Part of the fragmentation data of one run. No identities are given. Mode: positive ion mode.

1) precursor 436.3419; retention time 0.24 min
337.2315 (100), 336.2281 (56), 391.2838 (47), 418.3255 (43), 226.1914 (41), 227.1948 (30), 209.1648 (17), 324.9135 (15), 417.3208 (12), 322.9170 (11), 211.1525 (10), 210.1491 (10), 120.0236 (7), 389.8481 (6), 289.0760 (5), 409.8991 (5), 337.9750 (5), 323.9207 (5), 404.9954 (5), 122.1197 (4), 125.1193 (4), 193.9990 (4)

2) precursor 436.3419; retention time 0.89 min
337.2315 (100), 336.2283 (52), 391.2846 (51), 418.3254 (36), 226.1913 (29), 227.1946 (22), 210.1683 (19), 324.9135 (16), 322.9161 (15), 120.0235 (15), 209.1648 (10), 210.1488 (9), 211.1527 (8), 117.9950 (8), 210.9502 (7), 282.2702 (6), 238.8162 (6), 134.1755 (5), 357.8784 (5), 302.2834 (5), 273.1147 (5), 186.9730 (5)

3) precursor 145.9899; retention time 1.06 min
129.1023 (100), 117.9950 (99), 118.0187 (16), 129.0234 (14), 136.0055 (12), 99.9845 (9), 120.0238 (8), 128.1183 (7), 117.9587 (6), 105.9346 (5), 89.9637 (4), 121.0030 (4), 130.9987 (3), 116.8849 (3), 91.8575 (3), 138.0432 (3), 104.1399 (3), 85.0676 (2), 78.9065 (2), 61.9790 (2)

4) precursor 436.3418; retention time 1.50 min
337.2315 (100), 391.2841 (78), 336.2278 (62), 418.3250 (46), 226.1914 (40), 227.1945 (29), 209.1649 (14), 324.9134 (13), 322.9156 (11), 210.1485 (11), 417.3249 (11), 323.9176 (10), 120.0231 (9), 210.1687 (8), 117.9951 (8), 136.0055 (8), 335.2435 (6), 392.2469 (6), 401.2905 (6), 211.1515 (6), 254.7162 (6), 356.9653 (6)

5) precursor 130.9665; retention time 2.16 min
112.9559 (100), 130.9665 (58), 120.0236 (15), 89.9398 (3), 119.9509 (2), 84.0440 (1)

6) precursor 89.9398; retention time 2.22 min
77.9987 (100), 87.0040 (53), 82.9964 (35), 68.9933 (12), 71.0685 (9), 72.0444 (5), 74.9509 (4), 65.0050 (4), 83.9683 (3)

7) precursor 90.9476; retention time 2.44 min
78.9989 (100), 88.0042 (81), 83.9968 (70), 79.9967 (69), 72.9370 (65), 64.0492 (34)

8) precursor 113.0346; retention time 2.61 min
95.0491 (100), 95.0855 (56), 57.0210 (41), 105.9348 (32), 72.9369 (28), 69.0985 (21), 56.9140 (19), 80.9241 (19), 87.0633 (19)

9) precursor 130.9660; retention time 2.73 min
112.9558 (100), 130.9664 (59), 120.0235 (11), 98.0474 (5), 89.9398 (3), 97.0396 (2), 113.0344 (2), 104.0340 (1), 105.9347 (1), 114.0548 (1)

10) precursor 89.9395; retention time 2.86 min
77.9987 (100), 87.0040 (64), 82.9965 (53), 68.9934 (19), 72.9355 (3), 72.0443 (3), 82.9419 (2), 88.0656 (2), 84.8735 (2), 63.0005 (2)

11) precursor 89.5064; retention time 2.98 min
77.9987 (100), 87.0040 (54), 82.9965 (44), 68.9935 (9), 72.0442 (6), 85.9904 (3), 77.0009 (3), 81.9182 (3), 81.9215 (3), 84.0636 (3)

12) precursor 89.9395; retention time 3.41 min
77.9987 (100), 87.0040 (58), 82.9965 (48), 68.9934 (17), 72.0443 (7), 81.9798 (3), 80.9708 (3), 72.9358 (3), 66.0377 (3)

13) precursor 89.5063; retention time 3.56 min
77.9987 (100), 82.9965 (53), 87.0040 (51), 68.9933 (9), 72.0444 (8), 72.9344 (3), 80.9819 (3), 74.1023 (3), 60.9550 (2)

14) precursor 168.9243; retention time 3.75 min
125.9736 (100), 168.9250 (49), 127.0390 (9), 120.0237 (8), 151.0753 (6), 139.9529 (6), 136.0633 (4), 150.9146 (4), 86.0599 (4), 123.0805 (4), 126.9771 (4), 129.0532 (4), 112.0508 (3), 108.9473 (3), 151.0620 (2), 83.0366 (2), 113.9606 (2), 156.9673 (2), 93.0412 (2), 133.0970 (2), 54.9265 (2), 53.0147 (2)

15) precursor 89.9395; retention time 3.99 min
77.9987 (100), 87.0040 (61), 82.9965 (48), 68.9934 (14), 72.0449 (4), 56.9416 (2), 63.8980 (2), 55.9367 (2)

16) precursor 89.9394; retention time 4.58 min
77.9987 (100), 87.0039 (58), 82.9964 (55), 68.9934 (17), 72.0442 (12)

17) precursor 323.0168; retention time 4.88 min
323.0190 (100), 304.0244 (89), 305.0280 (10), 295.0241 (7), 251.0343 (5), 175.0026 (1)

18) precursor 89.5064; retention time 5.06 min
77.9987 (100), 82.9964 (61), 87.0040 (48), 68.9934 (16), 72.0444 (7), 64.0790 (3)

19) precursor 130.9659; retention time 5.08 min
112.9559 (100), 130.9665 (54), 120.0237 (23), 89.9398 (5), 98.0474 (3), 103.0544 (1), 90.9481 (1), 86.0179 (1), 97.0397 (1), 105.9349 (1)

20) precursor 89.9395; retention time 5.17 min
77.9987 (100), 87.0040 (62), 82.9966 (60), 68.9934 (17), 72.0442 (4), 71.9395 (3), 87.0971 (3), 54.8966 (3)

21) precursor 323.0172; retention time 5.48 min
323.0189 (100), 304.0243 (92), 305.0277 (14), 295.0239 (9), 251.0341 (7), 175.0024 (1)

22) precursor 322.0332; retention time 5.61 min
304.0242 (100), 322.0349 (19), 303.0403 (7), 295.0237 (1), 251.0343 (1)

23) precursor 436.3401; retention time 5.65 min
391.2846 (100), 337.2317 (83), 336.2283 (68), 418.3259 (37), 226.1915 (35), 227.1951 (21), 417.3229 (17), 209.1650 (16), 210.1494 (13), 210.1687 (12), 324.9129 (9), 322.9149 (7), 335.7315 (6), 211.1512 (6), 391.2042 (6), 311.7061 (5), 291.8976 (4), 379.0775 (4), 360.8341 (4), 114.0208 (4), 360.0247 (4), 112.1536 (3)

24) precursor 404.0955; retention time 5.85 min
359.0594 (100), 386.8363 (17), 358.0553 (16), 386.0869 (7), 324.8800 (6), 111.0842 (5), 170.0251 (5), 115.1183 (5), 133.8367 (5), 316.7588 (4), 310.0621 (4), 127.9534 (4), 226.1254 (4), 140.1408 (4), 184.9225 (4), 131.0448 (4), 256.7170 (4), 350.3894 (4)

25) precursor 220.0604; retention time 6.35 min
192.0444 (100), 192.0292 (46), 220.0604 (14), 210.0550 (12), 174.0186 (7), 164.0495 (6), 177.0182 (3), 196.0393 (1)

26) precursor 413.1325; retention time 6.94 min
369.0800 (100), 368.0765 (14), 396.1271 (12), 396.0688 (6), 378.1176 (2), 395.0647 (1), 368.8891 (1), 395.9345 (1)

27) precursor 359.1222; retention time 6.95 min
341.2071 (100), 323.1964 (17), 340.9109 (8), 314.0641 (5), 108.9841 (4), 114.1564 (4), 340.2585 (4), 292.7127 (4), 165.2032 (4), 251.1852 (4), 210.2177 (4), 305.9117 (4), 139.0823 (4), 217.9923 (3), 174.0591 (3), 296.1602 (3), 252.9526 (3), 137.0167 (3), 239.2363 (3), 122.1544 (3), 155.9830 (3), 93.0962 (3)

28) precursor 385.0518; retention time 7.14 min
368.0766 (100), 350.0662 (26), 367.0926 (21), 366.0602 (3), 367.0650 (3), 349.0826 (2), 340.0451 (2), 322.0360 (2), 366.8624 (2), 367.1882 (2), 356.0558 (2), 385.0551 (1), 142.9425 (1), 295.1350 (1)

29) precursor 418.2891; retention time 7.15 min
401.0765 (100), 400.0821 (66), 402.0606 (20), 400.0464 (15), 368.9671 (7), 185.9734 (5), 147.0544 (5), 409.4387 (5), 354.9061 (5), 140.0999 (5), 115.1349 (4), 143.8166 (4)

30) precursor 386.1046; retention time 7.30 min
368.0768 (100), 350.0661 (11), 341.1807 (11), 369.0801 (5), 367.8914 (2)

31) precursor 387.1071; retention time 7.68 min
369.0800 (100), 369.2382 (67), 342.0971 (27), 369.2020 (18), 355.2225 (16), 337.2116 (12), 351.0691 (9), 342.1848 (7), 341.1814 (6), 370.0818 (3), 182.1219 (2), 242.1374 (2), 276.0869 (2), 301.2415 (2), 109.0839 (2), 349.7119 (2), 209.7899 (2), 227.9119 (2), 261.1674 (2), 376.1854 (2), 100.8614 (2), 310.2997 (2)

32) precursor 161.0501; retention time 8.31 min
143.0396 (100), 161.0501 (86), 120.0236 (73), 138.0342 (29), 117.0239 (6), 118.0080 (5), 145.0188 (3), 102.9969 (2), 135.0345 (2), 121.0076 (2), 119.9875 (1), 136.0185 (1)

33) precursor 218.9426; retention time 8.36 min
120.0236 (100), 218.9426 (75), 200.9321 (46), 138.0342 (34), 160.0549 (23), 178.0655 (16), 200.9196 (14), 161.0502 (10), 173.0008 (8), 179.0607 (6), 159.9691 (2), 177.0450 (2), 160.0184 (2), 143.0396 (2), 159.0346 (2), 180.0028 (2), 161.0390 (2), 192.0027 (1), 191.9903 (1), 201.0085 (1)

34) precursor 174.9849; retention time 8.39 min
120.0236 (100), 138.0342 (30), 132.9908 (19), 118.0080 (14), 157.0189 (10), 136.0186 (8), 156.9906 (5), 130.9902 (2), 157.0075 (2), 135.0345 (2), 147.0346 (2), 130.0078 (1), 148.0184 (1), 155.9742 (1), 156.9628 (1), 156.1384 (1), 78.9968 (1), 106.9920 (1)

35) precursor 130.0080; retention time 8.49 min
120.0236 (100), 86.0181 (19), 78.9970 (4), 88.9813 (3)

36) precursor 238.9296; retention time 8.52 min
120.0236 (100), 138.0342 (31), 221.0169 (30), 197.9012 (21), 220.9191 (15), 238.9292 (13), 215.9117 (11), 211.9899 (4), 210.9781 (4), 220.9900 (3), 194.9217 (2), 212.9321 (2), 195.9306 (2), 194.9408 (1), 198.0011 (1), 197.9264 (1)

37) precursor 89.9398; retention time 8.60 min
77.9987 (100), 87.0040 (54), 82.9965 (40), 68.9934 (21), 78.9965 (9), 75.9223 (3), 78.9775 (3), 58.0645 (3), 74.9804 (2), 80.0506 (2), 50.9773 (2), 80.8940 (2)

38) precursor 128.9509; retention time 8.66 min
120.0236 (100), 96.9609 (10), 86.0964 (2), 128.9507 (2), 124.9672 (1), 114.9716 (1), 110.9605 (1)

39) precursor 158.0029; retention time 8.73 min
106.9920 (100), 116.9763 (84), 120.0236 (80), 138.0342 (23), 139.9634 (6), 138.9636 (5), 114.0913 (5), 129.9712 (4), 113.9840 (4), 113.9637 (3), 111.9607 (3), 125.0026 (3), 140.1070 (3), 78.9968 (3), 114.0131 (2), 130.0080 (2), 129.0131 (1), 117.0121 (1), 135.0233 (1), 113.0179 (1)

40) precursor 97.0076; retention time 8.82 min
78.9970 (100), 97.0076 (10), 60.9865 (3)

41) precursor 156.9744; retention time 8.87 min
138.9638 (100), 156.9744 (97), 120.0236 (78), 138.0342 (20), 113.9637 (13), 94.9656 (7), 111.9844 (4), 113.0178 (2), 112.9765 (2), 110.0714 (2), 129.0126 (1), 126.9554 (1), 122.9718 (1)

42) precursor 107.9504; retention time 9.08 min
89.9398 (100), 78.9970 (25), 97.0076 (4), 79.0541 (3), 107.9504 (2), 91.0541 (2)

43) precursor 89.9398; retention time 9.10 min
77.9987 (100), 87.0040 (64), 82.9965 (48), 68.9933 (11), 71.9981 (4), 83.9288 (3), 56.8936 (3)

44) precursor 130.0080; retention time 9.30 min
120.0236 (100), 86.0181 (19), 84.0443 (4), 78.9969 (4), 88.9813 (3), 99.9480 (3), 96.9608 (2), 111.9606 (1), 119.9510 (1)

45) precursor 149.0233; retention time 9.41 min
120.0236 (100), 138.0341 (19), 130.9664 (10), 121.0077 (4), 105.0125 (4), 130.9789 (4), 120.9875 (3), 121.0285 (3), 121.1012 (3), 131.0493 (3), 131.0082 (3), 133.0136 (2), 130.0081 (2), 119.9509 (2), 107.0857 (1), 149.0233 (1)

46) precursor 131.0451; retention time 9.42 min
120.0236 (100), 112.9559 (82), 86.0180 (4), 89.9398 (3), 119.9511 (1), 78.9971 (1)

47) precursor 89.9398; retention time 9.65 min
77.9987 (100), 82.9964 (68), 87.0039 (49), 68.9933 (12), 85.9101 (6), 82.0616 (5), 75.9657 (5), 76.0172 (4), 50.9684 (4), 54.0780 (4), 73.9668 (4)

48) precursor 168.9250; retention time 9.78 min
120.0236 (100), 168.9249 (53), 140.9527 (12), 158.9634 (12), 138.0341 (10), 125.9736 (7), 141.0657 (7), 150.9146 (5), 123.9480 (3), 127.0085 (2), 127.0391 (2), 151.0753 (2), 119.9510 (2), 142.0083 (2), 124.0759 (2), 150.9089 (2), 139.9427 (2), 149.9062 (1), 105.9348 (1), 80.0534 (1), 123.9439 (1)

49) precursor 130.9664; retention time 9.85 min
112.9558 (100), 120.0236 (94), 130.9665 (58), 86.0180 (4), 89.9397 (4), 84.0444 (2), 119.9512 (1)

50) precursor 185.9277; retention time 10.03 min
120.0236 (100), 167.9171 (24), 185.9276 (14), 169.9062 (14), 171.9218 (9), 153.9112 (9), 138.0341 (6), 181.9174 (6), 142.9426 (5), 140.9526 (4), 141.9712 (4), 132.9582 (3), 129.9711 (3), 159.9816 (3), 158.9635 (3), 168.1022 (2), 140.9742 (2), 160.9532 (2), 167.9577 (2), 157.9661 (2), 169.9768 (2), 123.9604 (2)

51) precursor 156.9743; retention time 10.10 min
138.9638 (100), 156.9744 (98), 120.0236 (90), 94.9656 (32), 113.9637 (10), 112.9762 (9), 126.9554 (6), 122.9718 (5), 138.0342 (5), 148.0405 (4), 136.0403 (3), 111.9845 (2), 127.0352 (2), 139.1119 (2), 100.1121 (2), 113.0174 (2), 129.0701 (1), 115.9639 (1), 139.0757 (1), 114.1274 (1), 106.9501 (1)

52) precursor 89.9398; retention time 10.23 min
77.9987 (100), 87.0039 (52), 82.9965 (48), 68.9934 (9), 72.0442 (6), 83.9963 (5), 55.9326 (4), 70.9910 (4), 87.0543 (4)

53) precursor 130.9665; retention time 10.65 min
112.9559 (100), 120.0236 (97), 130.9665 (60), 86.0180 (5), 89.9398 (3), 105.9350 (1), 84.0444 (1), 72.9369 (1)

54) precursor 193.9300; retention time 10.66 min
151.0503 (100), 193.9300 (87), 120.0236 (61), 175.9195 (61), 170.9140 (13), 177.0659 (12), 166.0975 (8), 180.9097 (8), 152.9033 (4), 152.9624 (3), 166.9198 (3), 165.9116 (2), 134.9804 (2), 139.0500 (2), 176.0818 (2), 167.9375 (2), 177.9331 (1), 138.0339 (1), 176.0450 (1), 149.0710 (1)

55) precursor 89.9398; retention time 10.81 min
77.9987 (100), 82.9965 (59), 87.0040 (54), 68.9934 (10), 52.9505 (4), 51.9137 (4), 64.0896 (4)

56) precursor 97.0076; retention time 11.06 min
78.9970 (100), 97.0076 (14), 60.9865 (3), 85.9041 (1), 91.9557 (1)

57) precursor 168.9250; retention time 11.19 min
120.0236 (100), 168.9249 (47), 125.9736 (36), 136.0631 (20), 158.9634 (9), 140.9529 (9), 138.0343 (5), 150.9140 (5), 127.0390 (4), 152.0579 (3), 151.0754 (3), 141.0662 (3), 123.0804 (3), 150.0547 (2), 135.0554 (2), 105.9350 (2), 142.0080 (2), 139.9525 (2), 151.0505 (2), 160.0193 (2), 151.0612 (1), 149.9070 (1)

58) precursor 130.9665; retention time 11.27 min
112.9558 (100), 120.0236 (65), 130.9664 (55), 86.0181 (4), 89.9397 (4), 84.0443 (1), 119.9508 (1)

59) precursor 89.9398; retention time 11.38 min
77.9987 (100), 87.0040 (52), 82.9965 (45), 68.9934 (13), 72.0444 (5), 74.9840 (4), 50.0680 (4), 75.9821 (4), 86.0981 (4), 58.9305 (3)

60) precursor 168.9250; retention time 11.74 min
120.0236 (100), 125.9736 (86), 168.9249 (66), 140.9528 (13), 136.0631 (12), 158.9633 (11), 127.0390 (8), 151.0754 (6), 150.9147 (6), 139.9526 (4), 138.0339 (4), 151.1119 (3), 150.9087 (3), 141.0663 (2), 105.9351 (2), 123.0803 (2), 156.9178 (2), 123.9484 (2), 126.9772 (2), 119.9506 (2), 151.0389 (2), 137.0382 (2)

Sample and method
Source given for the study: environmental samples
Acquired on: LTQ Orbitrap Velos Pro
Health: hydraulic fracturing impacted
Setting: Alex Branch stream
Microcosm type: biotic
Treatment: DBNPA biocide
Time: day 0
Material: stream water
Title: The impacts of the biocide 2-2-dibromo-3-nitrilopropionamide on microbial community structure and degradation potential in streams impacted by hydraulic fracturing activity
